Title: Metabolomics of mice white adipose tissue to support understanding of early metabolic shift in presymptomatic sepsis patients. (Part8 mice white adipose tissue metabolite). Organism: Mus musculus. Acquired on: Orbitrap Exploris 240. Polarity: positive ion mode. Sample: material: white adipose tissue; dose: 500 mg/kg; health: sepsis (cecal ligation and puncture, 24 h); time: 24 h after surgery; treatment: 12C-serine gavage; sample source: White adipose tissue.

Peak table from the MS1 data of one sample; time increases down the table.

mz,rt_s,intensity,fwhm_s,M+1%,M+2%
268.175,402,1.7e5,3,-,-
209.054,402,1.1e5,3,-,-
115.037,402,1.0e5,89,-,-
592.318,402,8.8e4,3,-,-
248.113,402,6.5e4,20,-,-
267.180,403,3.9e5,7,13,-
207.057,403,3.4e5,3,-,-
221.111,403,2.6e5,3,-,-
165.091,403,2.3e5,5,-,-
358.244,403,1.7e5,3,-,-
506.317,403,1.5e5,3,-,-
170.021,403,5.4e4,3,-,-
229.106,403,5.4e4,14,-,-
167.107,403,4.3e5,9,13,-
148.039,403,1.3e5,5,-,-
412.210,403,1.1e5,3,-,-
149.117,403,1.1e5,3,-,-
356.192,403,9.0e4,3,-,-
362.987,403,6.9e4,6,-,-
253.068,403,5.6e4,23,-,-
393.755,404,2.9e5,4,45,-
73.065,404,2.6e5,6,-,-
394.754,404,1.1e5,3,-,-
177.091,404,5.3e4,3,-,-
240.181,405,5.3e5,3,-,-
306.191,405,4.2e5,3,-,-
578.338,405,3.6e5,3,-,-
143.107,405,2.8e5,24,-,-
129.091,405,1.3e5,5,-,-
194.025,405,1.2e5,4,-,-
316.108,405,8.2e4,5,-,-
103.075,405,7.1e4,7,-,-
331.079,405,6.7e4,6,-,-
206.154,405,4.8e5,3,14,-
123.117,405,4.2e5,3,-,-
310.150,405,3.9e5,5,10,-
209.115,405,3.1e5,3,-,-
271.115,405,9.7e4,5,-,-
169.133,405,6.4e4,4,-,-
107.085,406,2.9e5,5,-,-
460.275,406,2.4e5,3,-,-
315.105,407,5.7e5,6,-,-
233.102,407,4.2e5,5,-,-
293.123,407,2.1e5,5,-,-
550.343,407,1.2e5,3,-,-
120.056,407,9.5e4,3,-,-
137.060,407,6.3e4,3,-,-
233.175,407,6.0e4,171,-,-
102.055,407,5.0e4,80,-,-
332.171,407,4.9e4,3,-,-
117.091,407,2.5e5,10,-,-
311.686,407,2.0e5,3,-,-
622.364,407,1.7e5,3,-,-
402.270,407,1.4e5,3,-,-
518.983,407,1.4e5,3,70,-
324.166,407,1.0e5,5,-,-
733.129,407,7.2e4,3,-,-
141.000,407,5.4e4,155,-,-
193.143,408,5.7e5,6,11,-
346.324,408,4.6e5,3,67,-
215.125,408,3.1e5,5,-,-
91.054,408,5.8e4,7,-,-
227.091,408,5.7e4,5,-,-
105.070,408,5.0e4,3,-,-
88.022,409,2.2e5,3,-,-
698.863,409,2.0e5,3,-,-
328.233,409,1.7e5,5,-,-
698.613,409,1.4e5,3,-,-
931.149,409,1.1e5,3,163,-
400.218,409,8.5e4,3,-,-
139.123,409,7.9e4,3,-,-
157.086,409,5.1e4,5,-,-
188.093,409,2.3e5,3,-,-
127.075,409,1.5e5,26,-,-
311.206,409,1.5e5,5,-,-
167.071,409,1.0e5,3,-,-
131.052,409,9.2e4,3,-,-
283.152,409,5.8e4,8,-,-
143.070,410,2.7e5,3,-,-
304.696,410,2.6e5,3,-,-
333.699,410,2.5e5,3,-,-
504.302,410,2.2e5,3,-,-
296.183,410,1.7e5,3,-,-
350.217,410,1.7e5,3,-,-
342.212,410,1.6e5,3,-,-
139.075,410,9.5e4,59,-,-
666.392,410,8.8e4,3,-,-
198.149,410,5.4e4,7,-,-
153.091,411,3.4e5,5,-,-
125.096,411,2.9e5,19,-,-
202.144,411,2.8e5,4,-,-
152.107,411,2.8e5,4,-,-
135.080,411,1.9e5,3,-,-
142.123,411,1.9e5,3,-,-
203.128,411,1.2e5,4,-,-
97.101,411,9.0e4,19,-,-
124.112,411,7.7e4,3,-,-
232.154,411,3.0e5,3,-,-
211.133,411,2.2e5,29,-,-
214.144,411,2.1e5,3,-,-
159.102,411,9.7e4,4,-,-
446.296,411,9.5e4,3,-,-
231.123,411,9.2e4,3,-,-
284.207,411,9.1e4,5,-,-
182.118,411,8.0e4,15,-,-
198.185,411,5.8e4,81,-,-
254.138,411,5.3e4,6,-,-
154.123,412,1.4e5,5,-,-
242.115,412,8.7e4,3,-,-
67.054,412,8.1e4,3,-,-
238.144,412,6.4e4,16,-,-
151.075,412,5.0e4,10,-,-
326.709,413,4.8e5,3,-,-
364.225,413,2.5e5,3,-,-
187.133,413,2.2e5,4,-,-
210.089,413,1.6e5,4,-,-
255.121,413,1.0e5,7,-,-
70.065,413,6.1e4,67,-,-
229.107,413,5.1e4,3,-,-
517.778,413,5.1e4,5,-,-
163.039,413,3.3e5,3,-,-
149.023,413,2.1e5,3,-,-
548.328,413,1.8e5,3,-,-
372.259,414,1.9e5,5,-,-
195.138,414,5.2e4,11,-,-
241.068,415,5.0e5,3,-,-
140.107,415,4.6e5,3,-,-
95.085,415,4.4e5,7,-,-
283.105,415,2.9e5,3,-,-
386.238,415,2.4e5,3,-,-
112.112,415,1.6e5,3,-,-
158.096,415,1.1e5,186,-,-
175.090,415,8.1e4,67,-,-
127.112,415,6.9e4,11,-,-
148.097,415,6.4e4,341,-,-
696.438,415,5.8e5,3,37,-
348.722,415,5.2e5,3,-,-
357.236,415,4.8e5,3,-,-
239.089,415,3.4e5,3,-,-
155.070,415,2.4e5,3,-,-
199.096,415,1.6e5,8,-,-
111.044,415,1.5e5,3,-,-
72.081,415,1.4e5,46,-,-
837.425,416,1.8e5,3,-,-
116.986,416,1.3e5,81,-,-
339.141,416,6.8e4,4,-,-
134.959,416,5.5e4,34,-,-
408.251,417,2.5e5,3,-,-
237.170,417,1.4e5,9,-,-
299.149,417,7.8e4,3,-,-
498.804,417,4.9e5,5,54,-
370.736,417,4.0e5,3,46,-
740.464,417,3.1e5,3,-,-
272.197,417,2.8e5,3,-,-
298.163,417,2.6e5,3,-,-
87.044,417,1.9e5,4,-,-
258.170,417,1.6e5,2,-,-
201.112,417,1.5e5,5,-,-
662.857,417,1.5e5,3,93,-
416.285,417,1.3e5,3,-,-
578.039,417,7.7e4,9,121,-
210.149,417,5.7e4,3,-,-
233.175,417,5.5e4,10,-,-
227.175,418,4.4e5,3,-,-
294.179,418,3.9e5,3,-,-
115.075,418,3.6e5,5,-,-
182.190,418,3.3e5,3,-,-
177.112,418,1.2e5,5,-,-
216.100,418,8.4e4,8,-,-
243.122,418,7.3e4,21,-,-
198.185,418,5.5e4,10,-,-
453.344,419,3.9e5,3,30,-
231.135,419,3.5e5,5,-,-
430.265,419,2.6e5,3,-,-
933.407,419,2.5e5,3,-,-
933.583,419,1.6e5,3,-,-
151.075,419,1.1e5,4,-,-
242.175,419,6.9e4,3,-,-
179.070,419,3.4e5,3,-,-
392.749,419,2.3e5,3,-,-
933.346,419,1.8e5,6,-,-
281.196,419,1.7e5,6,-,-
105.033,419,1.7e5,3,-,-
933.287,419,1.6e5,4,-,-
933.523,419,1.5e5,3,-,-
197.080,419,1.0e5,4,-,-
342.189,420,2.0e5,3,-,-
304.175,420,1.5e5,167,-,-
267.121,420,5.2e4,7,-,-
277.128,421,3.6e5,3,-,-
299.110,421,2.3e5,3,-,-
294.155,421,2.1e5,3,-,-
191.091,421,1.1e5,3,-,-
460.312,421,1.1e5,3,-,-
83.060,421,9.6e4,104,-,-
142.086,421,5.8e4,7,-,-
252.207,421,3.2e5,3,-,-
195.099,421,3.1e5,3,-,-
219.123,421,2.9e5,3,-,-
294.215,421,2.8e5,3,-,-
240.121,421,1.4e5,3,-,-
241.105,421,1.4e5,3,-,-
157.086,421,1.1e5,16,-,-
175.096,421,1.0e5,3,-,-
72.044,421,7.9e4,101,-,-
535.344,421,7.6e4,7,83,-
448.291,421,6.3e4,4,-,-
244.154,421,6.1e4,9,-,-
203.128,421,5.9e4,5,-,-
227.212,422,3.0e5,3,-,-
116.107,422,2.8e5,4,-,-
209.041,422,2.0e5,3,-,-
87.080,422,1.6e5,33,-,-
245.100,422,1.3e5,78,-,-
131.070,422,6.3e4,11,-,-
378.813,422,6.2e4,44,-,-
251.126,422,5.8e4,7,-,-
103.050,422,5.5e4,10,-,-
271.153,422,5.0e4,5,-,-
212.176,423,3.8e5,3,-,-
99.044,423,1.5e5,14,-,-
143.118,423,1.2e5,3,-,-
231.159,423,1.0e5,6,-,-
249.170,423,9.6e4,5,-,-
159.102,423,6.9e4,10,-,-
95.049,423,5.6e4,7,-,-
111.117,423,3.5e5,3,-,-
69.070,423,2.9e5,3,-,-
169.120,423,2.4e5,3,-,-
158.118,423,2.3e5,5,-,-
166.123,423,1.5e5,3,-,-
225.110,423,1.1e5,60,-,-
181.085,423,1.1e5,10,-,-
83.085,423,8.7e4,40,-,-
294.118,423,7.4e4,3,-,-
88.112,423,7.3e4,68,-,-
225.148,423,5.4e4,7,-,-
364.233,424,5.8e5,3,-,-
141.091,424,2.1e5,29,-,-
213.110,424,1.7e5,5,-,-
342.249,424,1.2e5,7,-,-
221.138,424,1.2e5,5,-,-
228.159,424,1.0e5,4,-,-
271.115,424,8.8e4,9,-,-
83.049,424,6.2e4,5,-,-
70.065,424,6.0e4,10,-,-
454.767,424,5.2e4,9,-,-
325.222,425,5.3e5,5,17,-
453.344,425,4.4e5,3,-,-
347.204,425,1.2e5,4,-,-
341.157,425,5.3e4,4,-,-
339.228,425,1.8e5,3,-,-
181.122,425,1.4e5,19,-,-
218.139,425,5.5e4,9,-,-
97.101,425,5.1e4,5,-,-
245.138,427,3.3e5,5,-,-
263.149,427,2.5e5,3,-,-
285.131,427,1.9e5,3,-,-
207.099,427,1.7e5,5,-,-
190.077,427,7.6e4,49,-,-
343.136,427,1.7e5,3,-,-
311.110,427,1.5e5,3,-,-
229.107,427,1.4e5,3,-,-
386.275,427,1.4e5,6,-,-
228.232,427,1.4e5,6,-,-
147.080,427,9.5e4,3,-,-
419.316,427,8.6e4,327,-,-
280.238,428,5.3e5,3,-,-
306.155,428,2.7e5,3,-,-
184.133,428,2.7e5,3,-,-
219.099,428,1.4e5,4,-,-
301.162,429,3.8e5,3,-,-
277.141,429,3.1e5,3,-,-
128.107,429,2.4e5,5,-,-
564.615,429,1.6e5,3,-,-
249.110,429,1.5e5,3,-,-
149.096,429,1.3e5,7,-,-
199.133,429,1.1e5,17,-,-
121.101,429,1.0e5,29,-,-
246.170,429,8.7e4,14,-,-
71.049,429,8.4e4,13,-,-
248.900,429,8.2e4,89,-,-
444.807,429,8.0e4,36,-,-
114.055,429,6.9e4,183,-,-
229.143,429,5.3e5,3,-,-
209.115,429,3.4e5,5,-,-
269.136,429,3.3e5,3,-,-
380.192,429,1.4e5,3,-,-
287.149,429,1.2e5,9,-,-
308.900,429,1.1e5,131,-,-
102.128,429,1.0e5,108,-,-
205.988,429,9.5e4,27,-,-
255.232,429,9.1e4,185,-,-
135.102,429,8.7e4,11,-,-
460.780,429,8.6e4,47,-,-
241.141,430,4.2e5,5,-,-
169.122,430,4.0e5,6,-,-
186.149,430,3.0e5,4,-,-
168.138,430,2.8e5,5,-,-
137.096,430,2.1e5,7,-,-
208.131,430,1.9e5,3,-,-
119.086,430,1.1e5,6,-,-
430.301,430,1.0e5,5,-,-
131.961,430,8.0e4,132,-,-
217.068,430,7.6e4,20,-,-
107.085,431,5.4e5,6,-,-
191.104,431,3.8e5,4,-,-
163.075,431,2.8e5,4,-,-
299.149,431,2.5e5,3,-,-
81.070,431,2.3e5,7,-,-
165.076,431,2.2e5,3,-,-
149.023,431,1.8e5,10,-,-
113.096,431,1.4e5,8,-,-
97.065,431,1.4e5,48,-,-
135.080,431,1.3e5,4,-,-
163.039,431,1.1e5,7,-,-
450.825,431,8.6e4,19,-,-
98.096,431,7.4e4,11,-,-
129.052,431,7.0e4,43,-,-
198.185,431,6.9e4,6,-,-
322.915,431,1.3e5,46,-,-
185.165,431,1.1e5,3,-,-
621.393,432,5.1e5,3,58,-
99.080,432,1.0e5,11,-,-
128.071,432,9.0e4,131,-,-
117.070,432,7.4e4,3,-,-
131.070,432,6.1e4,3,-,-
228.149,433,3.9e5,3,-,-
434.275,433,3.4e5,3,-,-
197.117,433,1.3e5,18,-,-
278.888,433,1.2e5,54,-,-
163.112,433,7.9e4,17,-,-
432.280,433,6.7e4,6,-,-
233.115,433,3.6e5,3,-,-
643.406,433,3.5e5,3,69,-
117.091,433,3.2e5,5,-,-
207.159,433,2.8e5,5,-,-
175.133,433,1.4e5,5,-,-
139.112,433,1.4e5,13,-,-
434.949,433,1.1e5,3,-,-
233.175,433,9.9e4,4,-,-
239.126,433,9.8e4,25,-,-
90.091,433,8.6e4,76,-,-
258.170,433,8.3e4,3,-,-
327.008,433,7.6e4,5,-,-
665.420,434,3.5e5,3,59,-
145.101,434,2.3e5,3,-,-
449.624,434,1.7e5,3,56,-
141.102,434,1.2e5,58,-,-
180.102,434,1.1e5,6,-,-
236.072,434,9.3e4,83,-,-
267.925,434,7.9e4,30,-,-
329.005,434,7.7e4,5,-,-
168.919,434,7.3e4,38,-,-
121.050,435,5.2e5,3,-,-
101.060,435,3.8e5,6,-,-
687.433,435,2.9e5,3,-,-
464.300,435,2.2e5,3,-,-
131.107,435,1.6e5,5,-,-
258.133,435,1.4e5,3,-,-
75.044,435,1.4e5,16,-,-
257.137,435,1.2e5,6,-,-
295.152,435,9.1e4,5,-,-
205.086,435,7.3e4,16,-,-
338.342,435,6.1e4,3,-,-
127.015,435,5.3e5,3,-,-
98.984,435,2.9e5,3,-,-
709.446,435,2.1e5,3,-,-
235.154,435,1.9e5,4,-,-
118.979,435,1.2e5,54,-,-
198.149,435,1.1e5,6,-,-
295.211,435,1.0e5,3,-,-
159.982,435,7.9e4,29,-,-
213.160,435,6.0e4,5,-,-
336.165,436,4.9e5,3,-,-
493.651,436,1.5e5,3,-,-
173.961,436,1.3e5,30,-,-
209.154,436,7.1e4,20,-,-
133.101,437,5.4e5,3,-,-
93.070,437,4.2e5,3,-,-
225.018,437,4.0e5,3,-,-
133.065,437,3.3e5,3,-,-
181.071,437,3.2e5,3,-,-
163.061,437,2.7e5,3,-,-
189.037,437,2.3e5,3,-,-
193.122,437,2.2e5,3,-,-
225.148,437,1.2e5,7,-,-
279.159,437,1.1e5,12,-,-
253.142,437,9.4e4,20,-,-
203.128,437,5.7e5,3,-,-
189.112,437,5.3e5,5,-,-
171.102,437,5.1e5,5,-,-
202.144,437,5.0e5,3,-,-
183.102,437,4.7e5,6,-,-
142.123,437,2.7e5,3,-,-
183.138,437,1.9e5,3,-,-
149.060,438,4.4e5,3,-,-
123.117,438,3.9e5,12,-,-
173.117,439,4.9e5,6,-,-
792.051,439,4.7e5,6,-,-
